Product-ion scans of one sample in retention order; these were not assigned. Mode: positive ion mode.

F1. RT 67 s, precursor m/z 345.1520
n | Ion m/z | rel. int.
:-: | :-: | :-:
1 | 77.9645 | 0.04
2 | 111.8738 | 0.04
3 | 136.0762 | 0.14
4 | 214.2168 | 0.28
5 | 345.1527 | 1.00

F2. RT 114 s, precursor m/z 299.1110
n | Ion m/z | rel. int.
:-: | :-: | :-:
1 | 95.0488 | 0.14
2 | 97.8770 | 0.10
3 | 99.0444 | 0.22
4 | 99.9630 | 0.10
5 | 189.0540 | 0.10
6 | 194.0565 | 0.11
7 | 221.0806 | 0.15
8 | 239.1256 | 0.26
9 | 281.1032 | 0.10
10 | 299.1110 | 1.00

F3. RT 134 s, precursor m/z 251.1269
n | Ion m/z | rel. int.
:-: | :-: | :-:
1 | 83.0498 | 0.06
2 | 95.0492 | 0.07
3 | 99.0443 | 0.12
4 | 109.0650 | 0.08
5 | 123.0805 | 0.13
6 | 133.0655 | 0.07
7 | 164.9570 | 0.07
8 | 187.1121 | 0.11
9 | 233.1181 | 0.08
10 | 251.1261 | 1.00

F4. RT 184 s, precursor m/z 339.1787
n | Ion m/z | rel. int.
:-: | :-: | :-:
1 | 99.0440 | 0.23
2 | 107.0495 | 0.13
3 | 109.0649 | 0.14
4 | 111.0806 | 0.23
5 | 125.0965 | 0.16
6 | 127.0756 | 0.13
7 | 163.1121 | 0.14
8 | 303.1608 | 0.15
9 | 303.1949 | 0.13
10 | 339.1777 | 1.00

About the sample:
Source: Homo sapiens
Mass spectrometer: Q Exactive
Material: skin swab
Study: Pharm vs Control Skin study
Repository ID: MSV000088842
